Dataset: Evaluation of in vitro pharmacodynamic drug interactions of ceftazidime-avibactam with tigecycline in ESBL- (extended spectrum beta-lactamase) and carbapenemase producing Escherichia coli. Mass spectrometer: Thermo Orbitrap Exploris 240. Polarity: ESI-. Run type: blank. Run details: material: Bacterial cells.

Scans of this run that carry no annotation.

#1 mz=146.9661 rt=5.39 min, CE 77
45.9935; 3
61.9885; 100

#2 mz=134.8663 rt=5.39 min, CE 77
64.9465; 2
79.0175; 2
134.8656; 100

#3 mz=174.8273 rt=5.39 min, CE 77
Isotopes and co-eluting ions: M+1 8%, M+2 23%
53.8746; 14
60.1811; 16
92.2720; 14
105.1389; 13
110.9933; 13
174.8286; 100

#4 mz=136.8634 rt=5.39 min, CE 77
77.9110; 7
136.8629; 100

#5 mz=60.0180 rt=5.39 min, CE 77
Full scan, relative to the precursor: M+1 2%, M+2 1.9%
60.0173; 100

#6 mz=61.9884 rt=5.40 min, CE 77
45.9935; 7
61.9885; 100

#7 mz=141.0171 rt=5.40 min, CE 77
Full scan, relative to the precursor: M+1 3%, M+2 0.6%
59.0139; 100

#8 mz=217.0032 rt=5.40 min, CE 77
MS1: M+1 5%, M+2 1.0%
59.0139; 100
61.9886; 2
174.9929; 27
202.1925; 2
217.0035; 8

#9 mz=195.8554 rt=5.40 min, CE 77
45.9937; 4
61.9885; 100
195.8559; 3

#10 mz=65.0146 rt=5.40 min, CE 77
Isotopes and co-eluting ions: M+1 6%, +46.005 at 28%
47.2643; 4
65.0146; 100

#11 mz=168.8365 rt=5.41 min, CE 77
49.1771; 7
55.7314; 7
66.1835; 8
136.4393; 7
168.8364; 100

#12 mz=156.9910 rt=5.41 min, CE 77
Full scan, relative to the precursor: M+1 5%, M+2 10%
59.0139; 100
68.1752; 6
87.2611; 7
88.2694; 7
90.9419; 6
93.1991; 8

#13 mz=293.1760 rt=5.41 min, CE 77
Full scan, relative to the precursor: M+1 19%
128.1179; 8
192.1154; 12
220.1471; 55
221.1551; 100
236.1062; 66

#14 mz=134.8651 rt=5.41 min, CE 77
63.0795; 2
66.3303; 2
71.8541; 2
134.8657; 100

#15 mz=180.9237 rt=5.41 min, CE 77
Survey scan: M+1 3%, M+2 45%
41.0146; 23
47.1130; 17
64.4600; 18
65.5463; 19
83.0253; 100
180.9251; 34

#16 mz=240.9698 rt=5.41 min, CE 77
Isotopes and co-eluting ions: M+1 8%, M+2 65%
51.5752; 15
52.1285; 16
59.0139; 100
66.1025; 18
67.2550; 16
75.1740; 16
81.0912; 16
140.8110; 16

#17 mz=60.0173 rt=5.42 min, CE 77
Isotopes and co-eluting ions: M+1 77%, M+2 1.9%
60.0173; 100

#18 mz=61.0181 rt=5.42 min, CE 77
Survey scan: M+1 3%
61.0182; 100

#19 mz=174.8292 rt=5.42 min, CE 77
40.0390; 8
122.5089; 9
136.1701; 8
174.8287; 100

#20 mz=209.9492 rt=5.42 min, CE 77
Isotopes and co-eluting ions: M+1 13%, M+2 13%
56.5788; 9
61.9885; 100
129.1439; 8
209.9512; 9

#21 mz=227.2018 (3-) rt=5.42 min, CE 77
73.6669; 13
87.3895; 14
87.4729; 14
89.6410; 17
105.7113; 15
171.7726; 14
227.2020; 100
528.2238; 13
534.2040; 15

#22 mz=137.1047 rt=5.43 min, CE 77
51.8826; 15
54.7240; 12
137.1045; 100

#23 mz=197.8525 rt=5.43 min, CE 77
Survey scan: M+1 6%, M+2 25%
45.9937; 4
61.9885; 100
197.8528; 3

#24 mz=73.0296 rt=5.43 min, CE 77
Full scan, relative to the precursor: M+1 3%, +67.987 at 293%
73.0296; 100

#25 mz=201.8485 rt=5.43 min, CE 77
55.9339; 5
59.0139; 81
60.0174; 9
61.9885; 100
66.0648; 5
106.8942; 5

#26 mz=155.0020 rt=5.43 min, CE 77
46.5640; 96
71.7466; 89
120.6193; 96
131.0924; 100

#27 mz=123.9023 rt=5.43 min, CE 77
40.7932; 9
41.2746; 8
66.8350; 8
105.3833; 7
123.9024; 100

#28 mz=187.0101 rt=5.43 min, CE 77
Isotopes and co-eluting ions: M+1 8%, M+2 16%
56.4480; 50
59.0142; 100
61.2897; 50
62.4442; 50
68.6171; 51
83.3218; 49
94.9914; 50
154.5685; 58
165.4117; 65

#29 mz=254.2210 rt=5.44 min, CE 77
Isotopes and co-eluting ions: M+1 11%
199.6537; 29
254.2212; 100

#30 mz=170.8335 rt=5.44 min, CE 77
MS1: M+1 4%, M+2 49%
56.3710; 3
57.7060; 3
94.3999; 2
105.6502; 3
170.8336; 100

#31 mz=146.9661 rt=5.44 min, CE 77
45.9936; 4
61.9885; 100

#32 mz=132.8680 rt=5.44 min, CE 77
43.0133; 2
54.4790; 2
54.5951; 2
59.8698; 2
90.0429; 2
94.2099; 2
111.7989; 2
116.5784; 2
132.8681; 100

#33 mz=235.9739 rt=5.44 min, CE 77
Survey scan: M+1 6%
59.0140; 100
99.9651; 8
181.0040; 8

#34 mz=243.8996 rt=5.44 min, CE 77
61.9884; 100
104.9832; 8
137.9981; 7
162.0542; 8
197.9063; 25

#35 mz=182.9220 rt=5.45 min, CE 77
50.2586; 17
60.8644; 16
83.0251; 100

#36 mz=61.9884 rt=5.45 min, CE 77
45.9935; 7
61.9885; 100

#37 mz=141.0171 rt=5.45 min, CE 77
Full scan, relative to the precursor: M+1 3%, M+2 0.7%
59.0139; 100

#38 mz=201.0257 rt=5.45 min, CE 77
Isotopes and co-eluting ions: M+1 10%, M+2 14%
59.0139; 100
61.9886; 4
157.0363; 7
201.0260; 7

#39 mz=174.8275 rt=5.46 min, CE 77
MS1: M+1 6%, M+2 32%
76.4120; 10
98.1936; 13
117.5505; 12
146.3954; 11
174.8286; 100

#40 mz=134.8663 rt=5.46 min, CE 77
40.4717; 2
50.7273; 2
69.1200; 2
95.0330; 3
124.6023; 2
134.8657; 100

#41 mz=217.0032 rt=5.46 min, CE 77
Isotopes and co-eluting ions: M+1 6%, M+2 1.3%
59.0139; 100
174.9929; 28
217.0032; 12

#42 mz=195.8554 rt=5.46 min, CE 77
45.9936; 3
61.9885; 100
195.8555; 5

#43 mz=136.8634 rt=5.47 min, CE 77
55.2482; 6
56.4766; 7
59.3258; 7
68.1074; 7
136.8630; 100

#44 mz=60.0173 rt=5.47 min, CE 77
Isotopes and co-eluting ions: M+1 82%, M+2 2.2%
60.0173; 100

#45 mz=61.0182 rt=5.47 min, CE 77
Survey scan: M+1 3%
61.0182; 100

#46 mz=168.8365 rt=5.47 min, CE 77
42.4815; 8
51.2134; 8
52.5998; 7
66.3372; 8
68.8276; 7
144.5570; 8
168.8368; 100

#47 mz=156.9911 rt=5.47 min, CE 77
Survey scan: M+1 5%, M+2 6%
42.0311; 6
59.0139; 100
112.9227; 9

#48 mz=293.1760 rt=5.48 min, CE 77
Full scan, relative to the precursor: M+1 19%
196.1564; 7
220.1470; 57
221.1548; 100
236.1064; 52

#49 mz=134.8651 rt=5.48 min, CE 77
101.6758; 3
112.9777; 3
134.8657; 100

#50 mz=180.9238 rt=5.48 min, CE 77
50.9707; 12
83.0251; 100
120.0807; 15
180.9233; 17

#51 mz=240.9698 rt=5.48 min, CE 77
59.0139; 100
131.1760; 12
226.1789; 13

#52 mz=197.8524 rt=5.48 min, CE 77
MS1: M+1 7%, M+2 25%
45.9936; 5
61.9885; 100
197.8519; 3

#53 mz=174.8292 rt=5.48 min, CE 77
115.7754; 11
162.0140; 12
174.8287; 100

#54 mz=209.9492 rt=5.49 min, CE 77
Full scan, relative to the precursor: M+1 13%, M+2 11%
61.9885; 100
83.9903; 8
99.9298; 8
209.9508; 9

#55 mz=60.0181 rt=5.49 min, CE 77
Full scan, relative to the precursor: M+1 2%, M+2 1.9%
60.0173; 100

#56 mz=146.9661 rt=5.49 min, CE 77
45.9935; 4
61.9885; 100

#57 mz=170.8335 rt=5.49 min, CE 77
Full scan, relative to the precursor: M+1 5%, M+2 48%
50.9676; 5
81.4055; 5
138.3238; 4
170.8335; 100

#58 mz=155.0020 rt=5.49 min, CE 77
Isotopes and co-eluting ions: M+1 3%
42.7453; 94
102.6452; 100

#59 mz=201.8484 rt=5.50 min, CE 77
49.9507; 6
59.0139; 80
60.0173; 10
61.9885; 100
110.1320; 6
125.9937; 6
134.9029; 5

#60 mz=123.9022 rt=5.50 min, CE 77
61.6591; 7
70.5853; 7
71.4622; 8
92.6565; 7
123.9022; 100

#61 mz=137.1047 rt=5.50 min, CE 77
59.0231; 14
76.0103; 13
137.1048; 100

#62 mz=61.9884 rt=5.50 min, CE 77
45.9935; 6
61.9885; 100

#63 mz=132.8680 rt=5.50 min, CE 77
42.2475; 2
49.0080; 3
117.2609; 2
132.8681; 100

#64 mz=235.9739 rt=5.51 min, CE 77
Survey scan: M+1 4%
59.0139; 100
99.8270; 7
111.1633; 7
118.8952; 6
132.1855; 7

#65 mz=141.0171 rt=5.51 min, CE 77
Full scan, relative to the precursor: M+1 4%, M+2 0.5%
59.0139; 100

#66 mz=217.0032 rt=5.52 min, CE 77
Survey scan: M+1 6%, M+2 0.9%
59.0139; 100
174.9926; 32
217.0036; 13

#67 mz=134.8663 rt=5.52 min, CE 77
129.9117; 2
134.8656; 100

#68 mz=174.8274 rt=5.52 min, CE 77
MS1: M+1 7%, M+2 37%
44.9523; 12
47.9190; 14
50.0558; 14
174.8287; 100

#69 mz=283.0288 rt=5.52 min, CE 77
59.0141; 100
188.1119; 36
278.7094; 44

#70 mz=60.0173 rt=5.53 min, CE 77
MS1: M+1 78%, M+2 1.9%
59.0140; 1
60.0173; 100

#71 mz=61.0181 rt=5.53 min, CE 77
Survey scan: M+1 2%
60.0272; 1
61.0182; 100

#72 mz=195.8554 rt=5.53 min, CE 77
45.9936; 4
61.9884; 100
195.8544; 4

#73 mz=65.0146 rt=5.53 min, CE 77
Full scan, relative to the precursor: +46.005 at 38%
51.4391; 4
65.0146; 100

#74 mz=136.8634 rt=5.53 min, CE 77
40.6613; 9
44.5878; 8
47.1403; 7
50.0004; 8
50.5509; 7
54.3806; 7
74.8366; 7
79.1559; 7
136.8630; 100
